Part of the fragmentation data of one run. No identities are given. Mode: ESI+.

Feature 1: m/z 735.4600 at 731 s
strong (>30%): 390.9790 409.7291 445.1581 491.3294 500.9768 538.9182 584.3678 647.3522 649.3812 682.1317 695.4637 698.5422 706.4460
medium (5-30%): 297.1551 368.4236 380.3195 389.1859 493.1140 509.3871 514.1097 567.4791 613.9434 643.6275 674.5390 695.3665 700.4097 713.4706 722.2195

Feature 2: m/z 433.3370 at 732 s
strong (>30%): 88.9967 95.0492 135.1176 151.1482 193.1161 207.0720 216.9725 217.0478 231.0734 245.1694 249.0745 249.0846 259.0894 281.0499 302.1027 304.2268 313.1609 316.9685 341.3183 377.2561 392.2623 392.2746 393.2116 393.2719 398.3669 399.3087 415.3361 416.2535

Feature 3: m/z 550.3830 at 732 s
strong (>30%): 112.1164 210.1055 210.1151 266.1376 289.1638 404.9702 435.0866 463.3044 466.4582 470.3044
medium (5-30%): 71.0490 109.0935 118.9760 133.0830 173.0581 216.1075 249.1798 295.1387 299.1351 337.2249 341.3017 346.0898 349.1200 352.9810 376.2555 378.9423 493.3260 515.3809

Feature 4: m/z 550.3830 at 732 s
strong (>30%): 210.1199 266.1358 307.2714 461.2477 513.4214
medium (5-30%): 81.0715 85.0682 96.9240 138.1301 151.1516 166.1230 177.1128 180.1182 186.1223 210.1072 272.1915 294.1722 335.2165 337.2138 351.2502 386.1461 424.0215 431.1913 442.3546 445.1726 488.3773 504.3206 532.3815

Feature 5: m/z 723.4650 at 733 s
strong (>30%): 723.4666
medium (5-30%): 616.3330 687.5224 708.7011
weak (<5%): 81.0719 101.0993 113.0603 139.0781 191.1463 207.0694 233.1134 241.0441 341.3087 385.2242 401.2411 413.1722 420.0208 446.3937 481.3680 507.6599 600.9519 605.9715 623.3774 659.5762 682.6760 687.4744 690.4646 718.0756

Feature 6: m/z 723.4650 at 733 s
strong (>30%): 117.0524 130.0409 233.1767 233.1862 241.0371 255.0373 255.1571 256.9482 269.0806 275.0879 315.1365 346.2790 371.0794 375.6729 469.2749 471.2365 536.3482 556.3969 589.8688 591.2080 593.2420 597.1647 604.5452 608.5612 631.3564 645.3889 657.3663 666.4509

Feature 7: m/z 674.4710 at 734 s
strong (>30%): 227.1241 383.2076 401.2189 469.3520 483.3719 639.4490
medium (5-30%): 116.0913 117.0984 157.0913 213.1163 214.1216 227.1372 231.1322 384.2151 402.2141 470.3616 484.3871 575.3481 640.4541 674.4650
weak (<5%): 83.0869 153.0914 157.0823 199.1533 228.1297 233.1709 465.3601 599.8237

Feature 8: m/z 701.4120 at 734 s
strong (>30%): 219.0679 372.1103 375.2025 527.3197 575.4272 643.4634 660.2884 663.4926

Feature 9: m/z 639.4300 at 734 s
strong (>30%): 83.0905 125.0957 157.0861 157.1001 171.1048 227.1314 312.3224 327.1467 383.1972
medium (5-30%): 111.0903 124.0839 135.0957 158.0895 171.0972 213.1093 283.2547 292.8782 328.2635 361.4341 383.2109 401.2249 451.3363 451.3549 452.3509 483.3546 538.3265 616.9031 622.5042

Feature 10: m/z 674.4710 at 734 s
strong (>30%): 383.2108 401.2164 469.3629 483.3661 639.4488 640.4528
medium (5-30%): 139.0821 171.1024 213.1131 213.1237 227.1286 227.1387 229.1239 245.1463 384.2118 402.2212 469.3454 470.3518 484.3667
weak (<5%): 59.0512 107.0917 125.0961 186.1303 382.3340 451.3560 484.3832 485.3777 525.3797

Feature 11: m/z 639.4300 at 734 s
strong (>30%): 171.1054 639.4351
medium (5-30%): 97.1130 111.0898 125.1028 157.0884 213.1165 240.2398 245.1385 284.2709 298.0609 311.2940 365.2047 383.2072 383.2254 451.3456 451.3640 465.3593 469.3542 483.3685 483.3980 484.3991 537.1561 567.3930 569.3767 599.3432 605.4188 617.7258

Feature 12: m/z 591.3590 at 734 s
strong (>30%): 101.0667 153.0204 198.0135 258.1247 264.1682 293.1868 306.2161 309.1010 309.2021 335.1161 335.1385 341.8304 382.3426 415.3177 426.2022 437.2192 448.2084 471.2405 483.9440 491.4138 530.4727 531.4460 546.3323 546.3584 549.9951 550.2556 560.3598

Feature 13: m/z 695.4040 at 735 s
strong (>30%): 310.2917 311.2950 679.4766
medium (5-30%): 97.0701 115.0805 117.0937 173.1184 176.0307 199.1372 218.9228 235.1564 309.2730 312.3067 335.2267 347.9906 386.3643 417.3296 456.1033 468.3033 478.1407 538.3728 540.4579 550.4446 563.3915 570.4216 578.4108 678.5008 683.0269

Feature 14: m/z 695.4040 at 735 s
strong (>30%): 695.4120
medium (5-30%): 309.2819 310.2838 311.2976
weak (<5%): 117.0919 147.1180 207.1717 238.1904 242.1469 303.1186 312.2941 393.1909 429.3586 439.0850 447.2947 455.3508 519.0994 522.4235 523.2328 523.3698 541.9885 566.3669 609.3665 611.3505 611.4584 621.4167 659.4410 672.9069

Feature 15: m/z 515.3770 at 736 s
strong (>30%): 135.0821 181.1549 202.0516 233.0446 305.2132 323.2561 362.1894 399.2349 401.2838 417.2741 442.3433 470.4008 475.2046
medium (5-30%): 208.1131 243.1210 245.0773 259.0635 265.1042 283.2671 343.2063 385.0677 460.3808 471.0806 474.2967 477.3255 497.3848

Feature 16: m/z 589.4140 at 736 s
strong (>30%): 81.0738 163.1617 205.0724 228.9704 233.1550 241.0131 260.2114 292.1895 309.3376 345.1907 352.3194 353.2530 363.1036 387.1604 388.2500 399.0345 405.2942 439.3408 443.8011 462.2027 472.3227 473.4165 474.3605 475.0946 504.2254 511.4218 546.2949 548.3712

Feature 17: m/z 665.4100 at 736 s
strong (>30%): 57.0252 59.0503 211.0908 261.1778 308.1932 315.1579 336.2113 371.3062 372.1714 389.2956 410.2386 412.2254 436.8515 442.1203 450.3547 476.3458 491.3502 496.8322 501.2931 552.8890 567.6919 568.2883 604.4286 605.5056 609.4532 624.3230 628.5446 642.4017

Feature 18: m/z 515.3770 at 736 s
strong (>30%): 95.0829 233.0291 345.1421 382.4492 455.3911 475.3441 515.3707
medium (5-30%): 137.1186 139.0784 144.0749 149.1328 181.0342 212.1095 213.1109 228.1049 228.9460 243.1302 269.0421 304.0562 336.2251 358.3098 389.3038 392.2637 430.2791 475.2833 476.0890 497.3501 511.8266

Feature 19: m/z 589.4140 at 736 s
strong (>30%): 589.4170
medium (5-30%): 175.1353 191.1350 233.1200 239.1244 255.2297 289.1628 315.1870 316.1466 322.1449 337.2223 337.2696 389.1908 390.0327 415.3132 423.2353 433.2643 440.8492 461.3204 485.3820 493.3153 507.3011 529.4277 549.4785 551.4131 553.4280 561.3871 571.4226

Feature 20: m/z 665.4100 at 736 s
strong (>30%): 117.0557 171.1113 215.0916 235.1366 311.2948 519.3949 580.8572 592.6009 595.3378 622.4705 647.4191
medium (5-30%): 118.0936 233.1727 273.1667 310.3029 382.1593 409.2234 492.3250 497.2279 582.9605 583.2572 602.4644 608.8977 629.3862 629.4552 631.4993 645.4180 647.4715

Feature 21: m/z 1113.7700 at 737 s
strong (>30%): 1113.7587
weak (<5%): 578.9330 736.1661 857.0276 929.5040 997.5014 1004.7386 1046.7150 1090.4225

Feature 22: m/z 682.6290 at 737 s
strong (>30%): 297.2872 682.6340
medium (5-30%): 111.0825 129.0991 179.1503 193.0901 213.1025 213.1234 236.1983 283.2654 287.2681 311.2896 311.3008 371.2010 388.0793 452.2878 455.3530 511.3948 569.9518 594.2281 619.4009 620.4592 621.4188 646.8968 647.4395 649.4185 659.9755
weak (<5%): 131.0734

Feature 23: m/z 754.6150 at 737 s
strong (>30%): 754.6190
medium (5-30%): 372.7118
weak (<5%): 104.1032 165.0970 194.1237 259.2435 268.1873 281.1853 306.8092 333.0489 340.7299 415.0298 443.1742 451.1660 490.3813 545.8054 551.4613 564.9687 577.4738 665.5131 673.9586 692.4597 693.5336 696.4017 712.7169 718.4709 719.4327 734.3765

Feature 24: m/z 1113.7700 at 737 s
strong (>30%): 1113.7560
medium (5-30%): 1040.7998
weak (<5%): 592.4152 643.5068 741.4183 766.6904 791.4205 854.9901 874.5098 875.1815 882.2352 891.8997 909.3593 955.8802 965.6795 1087.5648

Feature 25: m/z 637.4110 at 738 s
strong (>30%): 131.0711 283.2659 311.2887 340.2566 481.3091 491.0762 511.2627 588.3975 596.4106 616.4051 618.4109
medium (5-30%): 81.0312 210.1487 240.2354 307.2289 312.1552 349.2564 399.2612 436.1272 442.2301 447.4983 484.2418 505.4189 509.1631 566.4001 570.3663 593.4228 615.8758

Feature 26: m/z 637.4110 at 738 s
strong (>30%): 637.4133
medium (5-30%): 131.0383 183.1758 533.3898 533.4811 561.3739 563.8785 591.3672 601.3959
weak (<5%): 115.0409 131.0281 147.0641 165.0419 175.1323 181.0990 210.1487 309.1938 342.1080 347.2851 356.2809 404.6739 413.1613 419.0421 535.4300 585.5076 604.9124 609.3674

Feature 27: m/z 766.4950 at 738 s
strong (>30%): 526.6161 598.3516 599.3569 684.9510
medium (5-30%): 117.0933 146.1281 227.1460 250.1784 315.1651 359.2975 366.9789 403.0727 420.0836 457.1152 506.3440 571.4017 594.2764 598.3250 615.3902 615.4491 680.2407 705.4598 713.5015

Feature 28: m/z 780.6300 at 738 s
strong (>30%): 780.6304
medium (5-30%): 497.3984 675.0401 762.2169
weak (<5%): 100.1038 115.0741 209.0581 219.1802 249.1440 250.1869 260.1072 310.6985 351.2479 381.0931 385.0015 412.9886 417.2704 435.2775 475.3005 510.0631 533.4259 536.2430 567.6837 637.4899 664.2050 686.6107 724.3918 777.4777

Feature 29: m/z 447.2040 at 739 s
strong (>30%): 411.2500
medium (5-30%): 105.0733 191.1444 207.0305 208.0500 221.1555 223.0690 259.1376 288.3495 299.1325 310.9435 330.3260 331.1626 393.2805 406.3199
weak (<5%): 152.0812 180.1745 208.1708 213.0774 220.2684 279.1643 299.1198 301.1454 379.2691 388.2621 401.3727 412.2513 417.3547

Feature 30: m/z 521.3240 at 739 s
strong (>30%): 121.1046 133.0882 279.2119 281.1039 294.1362 347.0451 389.1975 395.3001
medium (5-30%): 83.0474 122.1033 144.0513 181.1030 197.9497 208.9877 252.9637 257.2105 266.1727 275.0819 281.0000 289.0967 319.2797 357.2057 359.0991 367.2284 377.2687 407.7940 444.1073 481.3304

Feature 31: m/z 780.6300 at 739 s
strong (>30%): 780.6388
weak (<5%): 59.0488 104.1025 133.1090 149.9570 197.1488 285.2327 303.1471 320.1723 333.2092 389.2060 404.9879 423.2335 455.3822 479.3041 527.9565 546.3661 585.9234 644.9700 660.4582 663.3183 717.1138 719.0850 723.3556 723.3954 746.5102 752.4656 763.4799

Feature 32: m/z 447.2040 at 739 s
strong (>30%): 411.2509
medium (5-30%): 189.0155 289.0696 299.1391 299.1540 365.2094 366.9780 411.2734 411.3593 412.2372 412.2538 412.2680
weak (<5%): 90.9757 107.9698 117.0661 157.0158 158.9686 161.0179 181.0210 190.0247 247.1320 279.8284 283.3219 301.1058 302.1518 303.2221 366.1313 393.3401

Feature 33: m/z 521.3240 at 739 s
strong (>30%): 96.0902 120.9946 129.0675 165.0212 185.0728 216.9246 281.0563 282.0568 289.0356 297.3246 299.2413 337.2719 350.3556 364.2185 385.2726 387.3044 389.2733 414.1715 417.3951 419.3104 422.1572 431.3952 437.0328 460.4233 467.3696 480.9829 481.3243 503.3566

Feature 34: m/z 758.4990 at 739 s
strong (>30%): 87.9081 112.1160 140.0678 214.1383 235.1514 277.1052 385.1801 413.2014 414.9353 419.3969 442.3261 460.2930 542.4842 549.3155 567.4506 587.3252 614.0988 633.2997 641.4434 642.4878 645.0577 657.3220 700.4280 705.5602 706.3060 712.4492 721.3846 741.4637

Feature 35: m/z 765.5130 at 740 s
strong (>30%): 227.1396 248.1897 251.1582 341.3181 350.2530 365.1892 435.7461 437.3065 494.3193 506.3585 598.3388 730.4261 747.5947 753.6018
medium (5-30%): 95.0468 125.0951 301.0088 303.1786 443.2296 471.2462 549.3588 549.3825 551.5174 575.4218 622.3381 703.5573 728.4389 729.4265

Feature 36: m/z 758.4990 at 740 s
strong (>30%): 249.1819 271.2700 330.0570 337.1480 422.2594 454.3375 477.3210 485.1922 489.2621 513.2561 525.3753 540.2922 552.4097 601.0042 604.4225 604.6750 615.3724 640.4313 674.3198 675.9620 699.5544 701.4226 701.4694 701.5340 713.4431 713.5435 717.3851 748.8007

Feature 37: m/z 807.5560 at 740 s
strong (>30%): 59.0748 107.9694 140.0683 265.1896 357.1992 467.8989 492.5554 535.1777 543.3762 547.3532 559.0479 620.3826 647.8509 653.2637 700.4752 720.3075 762.1013 763.5847 774.0340

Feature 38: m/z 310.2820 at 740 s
strong (>30%): 71.0924 84.0823 85.0321 131.0867 142.1241 144.9486 155.0582 165.0771 168.0759 212.1183 220.0996 221.0282 221.1144 259.0019 297.0510
medium (5-30%): 69.0300 72.0821 121.1004 129.1116 135.0501 142.0837 149.0161 171.1105 192.1459 211.1518 223.9860 228.8720 265.1449

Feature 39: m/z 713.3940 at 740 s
strong (>30%): 89.0598 104.1060 166.0887 186.1028 223.0829 286.1283 295.1597 401.2180 411.2831 445.3454 458.1552 479.3667 489.4013 509.3821 532.8870 544.3063 556.5046 569.8518 600.4730 633.4534 637.1774 641.3771 668.5936 673.0003 683.2194 697.5351 698.4230 701.6501

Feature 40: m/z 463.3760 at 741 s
strong (>30%): 100.1176 135.1281 151.1487 181.0548 219.1363 310.1527 343.2302 381.2034 383.1687 463.3771
medium (5-30%): 59.0619 110.9709 123.9448 135.1194 144.0906 171.1212 186.1386 262.1166 280.1672 301.1645 321.2055 326.7258 327.1548 351.2376 351.2627 400.3565 417.2106 446.2007

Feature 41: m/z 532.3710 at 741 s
strong (>30%): 213.1098 222.1633 231.1206 403.2702 450.9535 497.3909 515.3242
medium (5-30%): 73.0245 100.1194 149.0244 157.0864 210.1901 252.1525 297.2701 303.2221 307.2649 311.1107 323.1850 339.2236 388.3034 405.3446 407.3160 419.9688 421.1165 489.3910 491.3297 505.3291 509.1364

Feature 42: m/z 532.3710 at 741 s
strong (>30%): 532.3738
medium (5-30%): 83.0871 167.1151 253.1548 295.2054 357.1261 397.1966 451.9774 469.9719 491.3777 515.2338
weak (<5%): 157.0830 231.1041 231.1354 232.1211 259.0339 319.2615 334.1439 341.3100 370.3166 375.3099 387.2570 409.1545 424.4740 428.3714 475.0874 491.3496 513.6724

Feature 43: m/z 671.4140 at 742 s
strong (>30%): 671.4165
medium (5-30%): 126.1038 137.1314 172.0977 199.0946 227.1336 246.0842 264.8593 264.9299 265.1158 293.2885 326.9597 338.2361 350.7899 377.1950 380.1785 397.2093 436.2625 493.3036 525.4336 543.4658 573.4850 590.2928 603.4080 633.3940 633.4332 653.4459 654.4820

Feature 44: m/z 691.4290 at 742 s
strong (>30%): 209.0858 503.3393 505.3519 575.3413

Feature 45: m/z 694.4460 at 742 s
strong (>30%): 506.3589
medium (5-30%): 110.0937 136.0662 151.1499 189.0483 198.1353 219.1439 289.0974 289.1058 333.1792 371.1911 415.3147 421.2233 475.4152 505.3528 507.3497 526.6957 559.3546 575.4600 614.4200 636.4018 637.1392 650.3029 655.4078 659.3862 676.4277 676.4524 686.3939

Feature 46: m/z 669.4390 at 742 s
strong (>30%): 669.4466
medium (5-30%): 227.1319 413.2203 469.2069 651.4703
weak (<5%): 127.1454 159.0431 170.1243 171.1022 171.1147 177.1163 257.2455 275.8983 301.2924 311.2822 341.2995 351.3623 359.3419 377.2057 378.1852 508.9181 542.4567 578.4446 592.3569 612.4135 629.3890 641.4406 651.4344

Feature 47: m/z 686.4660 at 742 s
strong (>30%): 227.1337 413.2158 413.2306 483.3787 652.4570
medium (5-30%): 123.0660 133.0854 164.0711 171.1022 313.2693 333.2497 374.2248 410.2089 414.2358 416.1880 427.2520 470.3549 483.3587 515.0380 523.3916 541.3558 559.3317 573.3748 627.9022 650.2888 653.6160 665.4090 669.4893

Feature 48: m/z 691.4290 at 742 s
strong (>30%): 209.0796 225.1439 505.3515
medium (5-30%): 435.2107 503.3320

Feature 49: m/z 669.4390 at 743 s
strong (>30%): 413.2163 481.3613 651.4536
medium (5-30%): 64.9824 125.0891 182.0956 227.1326 239.1727 257.2505 284.2794 285.2483 285.2910 310.0268 331.1519 351.9123 371.2385 372.0839 414.2284 466.3451 483.3992 491.3849 578.9063 581.3356 585.3721 630.3208 634.4345 651.5509 652.6392

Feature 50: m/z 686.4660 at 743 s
strong (>30%): 125.1005 227.1295 413.2103 413.2260 481.3501 651.4416 652.4562
medium (5-30%): 140.0667 153.1031 156.1005 171.1024 177.1114 278.1810 321.1242 385.2374 404.3392 414.2336 483.3673 484.3767 502.7740 519.7773 526.2886 556.8939 559.1935 559.3464 659.2380 672.9226 686.4557

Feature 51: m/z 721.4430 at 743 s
strong (>30%): 121.0682 125.0666 200.8619 273.2173 283.1115 322.2435 337.1553 343.0878 425.3786 431.2726 438.1998 453.7561 483.3498 506.3517 549.3912 591.3221 606.4849 611.5067 612.4120 617.4539 633.4351 651.4556 663.5280 680.4910 693.4288 693.4636 703.4180 707.9073

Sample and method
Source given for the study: cover crops
Preparation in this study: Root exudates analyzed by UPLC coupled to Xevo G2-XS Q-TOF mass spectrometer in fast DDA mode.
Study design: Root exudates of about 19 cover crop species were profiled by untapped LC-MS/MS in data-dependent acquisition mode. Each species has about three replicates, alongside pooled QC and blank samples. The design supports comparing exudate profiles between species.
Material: root exudate
Dataset: CoverCrop RootExudates LCMS/MS DDA
Keywords: cover crops
Repository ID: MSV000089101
